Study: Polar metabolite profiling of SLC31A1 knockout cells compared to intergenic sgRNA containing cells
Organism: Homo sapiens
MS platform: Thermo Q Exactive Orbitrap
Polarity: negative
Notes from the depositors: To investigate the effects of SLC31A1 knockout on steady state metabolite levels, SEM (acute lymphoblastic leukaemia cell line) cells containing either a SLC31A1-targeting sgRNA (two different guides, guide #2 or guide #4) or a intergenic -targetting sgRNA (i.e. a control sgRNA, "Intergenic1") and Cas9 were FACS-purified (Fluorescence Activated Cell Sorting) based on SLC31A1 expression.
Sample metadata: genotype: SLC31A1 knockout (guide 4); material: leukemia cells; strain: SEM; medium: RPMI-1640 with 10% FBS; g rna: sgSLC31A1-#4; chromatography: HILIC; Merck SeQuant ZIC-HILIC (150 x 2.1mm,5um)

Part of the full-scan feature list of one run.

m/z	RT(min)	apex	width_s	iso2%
117.019	5.94	8.2e5	18	-
428.933	5.94	5.6e5	18	-
472.943	5.94	4.9e5	38	-
222.982	5.94	3.8e5	21	-
378.970	5.96	2.1e6	70	-
101.024	5.96	1.3e6	17	-
152.985	5.96	9.1e5	24	-
73.029	5.96	8.1e5	14	-
302.057	5.96	4.1e5	13	-
246.067	5.98	8.6e5	11	-
125.024	5.98	6.9e5	23	-
71.014	5.98	5.6e5	15	-
451.090	5.98	4.4e5	11	-
198.041	5.98	4.4e5	45	-
463.090	5.98	4.3e5	10	-
150.002	5.98	3.4e5	26	-
255.233	6.00	6.7e5	16	-
173.046	6.00	6.0e5	13	-
82.030	6.00	6.0e5	32	-
234.985	6.00	2.4e5	14	-
124.040	6.02	2.5e5	22	-
87.997	6.04	9.8e5	15	-
395.045	6.04	5.2e5	13	-
791.018	6.04	4.6e5	8	-
169.995	6.04	3.5e5	13	-
394.877	6.04	3.5e5	7	-
177.979	6.04	2.7e5	9	-
155.035	6.05	5.2e5	21	-
229.083	6.05	4.8e5	16	-
138.989	6.05	3.9e5	10	-
149.045	6.05	3.1e5	6	-
122.025	6.05	2.4e5	9	-
89.026	6.07	3.5e5	21	-
183.987	6.07	2.4e5	10	-
151.994	6.09	4.9e5	33	-
149.997	6.09	3.2e5	15	-
128.035	6.11	1.5e6	33	-
394.754	6.11	1.4e6	20	-
153.993	6.11	4.8e5	17	-
161.009	6.11	4.4e5	7	-
257.870	6.11	3.0e5	10	-
86.025	6.11	1.8e5	9	-
306.971	6.13	5.9e5	21	-
237.124	6.13	5.2e5	68	-
94.996	6.13	4.0e5	15	-
176.056	6.13	2.1e5	10	-
395.015	6.15	6.1e5	24	-
306.842	6.15	2.9e5	18	-
165.040	6.15	2.5e5	9	-
154.015	6.17	2.2e6	47	-
814.922	6.17	6.1e5	63	-
428.932	6.17	3.5e5	36	-
290.991	6.17	3.1e5	7	-
201.002	6.17	2.5e5	11	-
229.977	6.19	4.6e5	11	-
154.051	6.19	3.6e5	20	-
395.023	6.19	2.8e5	10	-
88.218	6.19	1.7e5	9	-
790.866	6.21	4.7e5	23	-
394.885	6.21	4.0e5	8	-
395.037	6.21	3.3e5	10	-
139.994	6.21	2.3e5	26	-
116.035	6.21	2.2e5	15	-
87.996	6.23	8.9e5	6	-
689.028	6.23	7.6e5	52	-
169.008	6.23	3.8e5	22	-
270.042	6.23	3.5e5	13	-
627.948	6.23	2.5e5	24	-
125.002	6.23	1.8e5	9	-
812.924	6.25	2.5e6	74	-
395.053	6.25	4.4e5	9	-
229.958	6.25	2.2e5	11	-
335.079	6.27	3.3e5	13	-
169.098	6.27	2.6e5	10	-
776.962	6.27	2.6e5	20	-
396.180	6.27	2.3e5	14	-
153.946	6.27	2.1e5	16	-
123.986	6.27	2.0e5	9	-
139.004	6.27	2.0e5	21	-
184.025	6.28	2.6e5	40	-
214.120	6.28	2.4e5	16	-
109.029	6.28	2.1e5	11	-
274.980	6.28	1.8e5	15	-
320.068	6.30	7.0e5	10	-
307.130	6.30	2.0e5	30	-
815.923	6.30	2.0e5	32	-
87.885	6.32	2.3e6	5	-
321.064	6.32	2.1e6	17	-
625.951	6.32	1.9e6	63	-
277.943	6.32	1.1e6	8	-
154.003	6.32	5.2e5	16	-
451.089	6.32	5.1e5	11	-
187.042	6.32	5.0e5	6	-
131.035	6.32	4.8e5	6	-
410.960	6.32	3.8e5	17	-
123.056	6.32	3.4e5	11	-
135.971	6.32	3.1e5	56	-
372.958	6.32	2.4e5	37	-
121.041	6.32	2.2e5	20	-
148.044	6.32	1.9e5	14	-
185.987	6.32	1.8e5	10	-
106.996	6.34	8.0e5	10	-
305.068	6.34	2.7e5	8	-
156.996	6.34	2.0e5	11	-
149.046	6.34	1.9e5	10	-
75.009	6.36	1.5e6	13	-
834.905	6.36	4.4e5	45	-
322.980	6.36	2.4e5	29	-
148.994	6.38	1.6e6	44	-
286.919	6.38	1.3e6	123	-
177.041	6.38	8.3e5	33	-
111.009	6.38	7.9e5	9	-
288.917	6.38	6.4e5	104	-
203.083	6.38	3.3e5	16	-
197.912	6.38	1.9e5	35	-
147.020	6.38	1.9e5	23	-
201.088	6.40	1.4e6	11	-
159.030	6.40	1.1e6	10	-
813.926	6.40	9.0e5	68	-
197.990	6.40	7.0e5	16	-
154.058	6.40	7.0e5	17	-
155.018	6.40	2.0e5	15	-
153.067	6.40	1.9e5	11	-
315.036	6.40	1.8e5	29	-
191.056	6.40	1.8e5	9	-
126.020	6.42	3.0e5	25	-
161.009	6.42	3.0e5	20	-
141.019	6.44	5.2e5	15	-
394.751	6.46	7.6e5	13	-
100.040	6.46	7.0e5	53	-
99.009	6.46	2.5e5	25	-
671.015	6.46	1.9e5	24	-
238.036	6.48	2.9e5	39	-
459.905	6.48	2.3e5	31	-
166.015	6.48	2.0e5	14	-
221.030	6.48	1.9e5	13	-
94.981	6.49	1.7e6	15	-
197.994	6.49	3.3e5	31	-
108.003	6.49	3.0e5	7	-
88.107	6.49	2.0e5	17	-
155.010	6.51	1.1e6	39	-
537.009	6.51	4.3e5	33	-
197.996	6.51	3.5e5	43	-
222.982	6.51	2.6e5	39	-
293.068	6.51	2.3e5	13	-
159.030	6.53	1.2e6	32	-
280.104	6.53	2.5e5	20	-
835.910	6.53	2.0e5	21	-
255.015	6.53	1.8e5	13	-
112.040	6.55	1.8e5	10	-
106.996	6.57	6.2e5	15	-
306.970	6.57	2.2e5	8	-
139.051	6.59	1.4e6	6	-
416.947	6.59	8.3e5	53	-
568.982	6.59	7.6e5	36	-
154.996	6.59	3.0e5	14	-
111.020	6.61	3.2e5	16	-
463.073	6.61	2.8e5	17	-
251.077	6.61	1.8e5	20	-
101.061	6.63	2.2e5	13	-
179.995	6.63	2.1e5	9	-
157.062	6.65	1.3e6	12	-
569.985	6.67	2.2e5	31	-
394.930	6.72	5.3e5	12	-
395.169	6.72	4.2e5	13	-
173.001	6.74	2.5e5	14	-
270.101	6.76	2.6e5	26	-
87.009	6.78	4.8e5	13	-
397.025	6.78	3.2e5	39	-
240.063	6.80	2.2e5	15	-
344.976	6.82	2.2e5	13	-
475.002	6.84	3.1e5	16	-
201.026	6.84	1.9e5	13	-
403.088	6.86	4.9e5	16	-
359.023	6.86	2.3e5	12	-
690.031	6.88	2.4e5	45	-
288.053	6.88	2.1e5	17	-
350.078	6.88	1.8e5	8	-
451.072	6.88	1.8e5	15	-
351.074	6.90	8.8e5	12	-
217.083	6.90	1.9e5	7	-
279.053	6.90	1.8e5	7	-
369.014	6.92	2.2e6	7	-
327.057	6.92	1.1e6	8	-
307.048	6.92	9.1e5	12	-
446.990	6.92	7.0e5	7	-
345.028	6.92	5.2e5	12	-
378.085	6.92	3.2e5	8	-
184.061	6.92	3.0e5	15	-
515.034	6.92	2.5e5	5	-
317.088	6.92	1.8e5	3	-
334.047	6.94	1.9e6	8	-
782.950	6.94	6.4e5	10	-
760.969	6.94	5.5e5	10	34
224.056	6.94	2.9e5	14	-
227.067	6.94	2.6e5	32	-
134.049	6.94	2.3e5	8	-
330.083	6.94	2.0e5	17	-
215.056	6.96	1.9e6	9	-
434.063	6.96	1.1e6	7	-
206.067	6.96	7.0e5	21	-
752.976	6.96	6.8e5	7	-
176.056	6.96	3.8e5	8	-
153.992	6.96	3.8e5	8	-
264.072	6.96	3.4e5	9	-
116.035	6.96	3.2e5	15	-
304.067	6.96	3.1e5	40	-
171.139	6.96	2.6e5	74	-
125.002	6.96	2.5e5	46	-
101.024	6.97	1.9e6	13	-
730.992	6.97	1.0e6	8	24
108.045	6.97	8.8e5	8	-
221.067	6.97	8.6e5	10	-
507.080	6.97	8.2e5	8	-
117.019	6.97	7.9e5	28	-
164.028	6.97	7.4e5	10	-
83.014	6.97	7.3e5	16	-
203.056	6.97	6.7e5	9	-
234.062	6.97	6.4e5	11	-
122.007	6.97	4.9e5	10	-
85.029	6.97	4.5e5	17	-
373.059	6.97	4.4e5	7	-
276.072	6.97	4.3e5	10	-
300.073	6.97	4.1e5	16	-
539.006	6.97	4.0e5	6	-
659.015	6.97	4.0e5	10	-
378.073	6.97	3.7e5	9	-
143.108	6.97	3.5e5	106	-
272.077	6.97	3.4e5	9	-
332.062	6.97	3.1e5	9	-
153.991	6.97	3.0e5	9	-
445.079	6.97	2.8e5	8	-
269.078	6.97	2.7e5	9	-
275.077	6.97	2.4e5	26	-
345.083	6.97	2.1e5	16	-
202.072	6.97	2.0e5	41	-
331.067	6.99	1.8e6	15	14
313.057	6.99	1.8e6	10	-
379.069	6.99	1.8e6	8	-
261.042	6.99	1.7e6	7	-
259.046	6.99	1.3e6	11	-
290.057	6.99	1.1e6	8	44
273.061	6.99	1.1e6	10	-
364.057	6.99	9.5e5	6	-
292.011	6.99	8.7e5	8	-
271.046	6.99	8.4e5	14	-
197.031	6.99	6.3e5	8	-
389.073	6.99	6.0e5	14	-
257.030	6.99	5.6e5	10	-
168.030	6.99	5.2e5	17	-
333.046	6.99	4.6e5	13	-
91.249	6.99	4.4e5	8	-
242.067	6.99	4.3e5	12	-
343.067	6.99	4.0e5	10	-
123.015	6.99	3.8e5	7	-
390.073	6.99	3.7e5	9	-
368.982	6.99	3.7e5	7	-
279.072	6.99	3.3e5	11	-
399.024	6.99	2.9e5	5	-
535.074	6.99	2.7e5	6	-
375.074	6.99	2.6e5	14	-
506.083	6.99	2.5e5	5	-
183.041	6.99	2.3e5	11	-
284.078	6.99	2.1e5	8	-
401.073	6.99	2.0e5	9	-
125.036	6.99	2.0e5	9	-
120.045	6.99	1.8e5	5	-
415.089	6.99	1.8e5	15	-
87.009	7.01	2.2e6	38	-
219.051	7.01	2.1e6	10	-
247.063	7.01	1.9e6	7	-
171.030	7.01	1.8e6	11	-
465.069	7.01	1.8e6	9	-
391.069	7.01	1.7e6	8	-
329.052	7.01	1.5e6	11	-
205.035	7.01	1.4e6	23	-
303.072	7.01	1.3e6	10	-
241.020	7.01	1.3e6	8	-
229.035	7.01	1.1e6	14	-
228.051	7.01	8.6e5	10	-
167.005	7.01	8.3e5	8	-
150.002	7.01	8.2e5	9	-
377.072	7.01	8.0e5	18	-
131.035	7.01	8.0e5	10	-
421.080	7.01	7.8e5	8	-
361.078	7.01	7.5e5	14	-
139.040	7.01	6.7e5	13	-
320.067	7.01	5.8e5	8	-
433.079	7.01	5.7e5	10	-
217.053	7.01	5.6e5	6	-
214.036	7.01	5.4e5	11	-
403.069	7.01	5.1e5	8	-
232.046	7.01	4.8e5	10	-
316.067	7.01	4.6e5	8	-
449.074	7.01	4.6e5	11	-
345.047	7.01	4.2e5	13	-
164.035	7.01	3.8e5	9	-
185.046	7.01	3.6e5	17	-
246.062	7.01	3.4e5	20	-
212.056	7.01	3.3e5	11	-
115.040	7.01	3.3e5	20	-
286.057	7.01	3.2e5	16	-
240.051	7.01	3.2e5	16	-
270.062	7.01	3.0e5	13	-
108.004	7.01	2.9e5	53	-
386.973	7.01	2.9e5	12	-
420.084	7.01	2.9e5	8	-
122.025	7.01	2.8e5	40	-
565.086	7.01	2.8e5	11	-
451.090	7.01	2.8e5	14	-
211.025	7.01	2.7e5	25	-
220.083	7.01	2.7e5	10	-
475.090	7.01	2.5e5	7	-
167.035	7.01	2.4e5	43	-
347.079	7.01	2.3e5	6	-
218.067	7.01	2.2e5	20	-
169.051	7.01	2.2e5	26	-
298.057	7.01	2.1e5	7	-
421.099	7.01	2.1e5	15	-
125.995	7.01	2.1e5	10	-
521.095	7.01	2.1e5	9	-
210.041	7.01	2.1e5	10	-
302.052	7.01	2.0e5	39	-
445.098	7.01	2.0e5	16	-
327.036	7.01	2.0e5	14	-
318.083	7.01	2.0e5	20	-
433.098	7.01	1.8e5	9	-
312.073	7.01	1.8e5	26	-
342.083	7.01	1.8e5	15	-
155.046	7.03	2.3e6	8	10
321.064	7.03	2.2e6	8	-
235.046	7.03	1.9e6	13	-
291.036	7.03	1.7e6	11	-
277.056	7.03	1.4e6	22	-
347.062	7.03	1.1e6	12	90
395.063	7.03	8.9e5	7	-
409.080	7.03	8.0e5	9	-
463.090	7.03	7.6e5	8	-
183.030	7.03	7.3e5	17	-
169.014	7.03	7.1e5	11	-
333.083	7.03	5.9e5	14	-
141.019	7.03	5.6e5	17	-
305.068	7.03	5.6e5	7	-
407.064	7.03	5.2e5	9	-
73.029	7.03	5.2e5	12	-
165.019	7.03	4.7e5	52	-
142.999	7.03	4.6e5	8	-
315.072	7.03	4.5e5	13	-
464.073	7.03	4.4e5	13	-
363.074	7.03	4.1e5	11	-
375.057	7.03	4.1e5	14	-
141.031	7.03	3.8e5	8	-
256.046	7.03	3.8e5	13	-
387.057	7.03	3.6e5	11	-
357.047	7.03	3.6e5	16	-
607.096	7.03	3.2e5	7	-
341.052	7.03	3.1e5	24	-
285.025	7.03	3.1e5	10	-
244.046	7.03	3.0e5	21	-
346.078	7.03	3.0e5	12	-
491.085	7.03	3.0e5	9	-
233.067	7.03	2.9e5	12	-
373.078	7.03	2.9e5	22	-
170.046	7.03	2.7e5	17	-
405.084	7.03	2.6e5	8	-
311.041	7.03	2.6e5	24	-
364.069	7.03	2.6e5	23	-
268.046	7.03	2.5e5	18	-
255.062	7.03	2.5e5	15	-
137.036	7.03	2.5e5	18	-
260.041	7.03	2.5e5	9	-
283.046	7.03	2.4e5	26	-
262.057	7.03	2.3e5	11	-
153.031	7.03	2.3e5	11	-
225.040	7.03	2.1e5	45	-
196.025	7.03	2.1e5	48	-
462.093	7.03	2.1e5	8	-
226.036	7.03	2.0e5	17	-
407.083	7.03	1.8e5	23	-
328.068	7.03	1.8e5	21	-
260.077	7.03	1.7e5	12	-
233.030	7.05	2.1e6	10	-
139.999	7.05	2.1e6	9	-
127.004	7.05	1.9e6	10	-
175.025	7.05	1.1e6	13	-
245.030	7.05	8.9e5	13	-
479.084	7.05	6.2e5	10	-
220.046	7.05	5.6e5	9	-
103.004	7.05	5.5e5	13	-
537.090	7.05	5.1e5	7	-
187.042	7.05	5.1e5	6	-
102.020	7.05	4.8e5	8	-
389.053	7.05	4.3e5	10	-
139.004	7.05	3.9e5	9	-
127.040	7.05	3.4e5	20	-
243.051	7.05	3.4e5	16	-
405.068	7.05	3.4e5	20	-
241.035	7.05	3.4e5	12	-
509.095	7.05	3.2e5	8	-
126.020	7.05	3.1e5	43	-
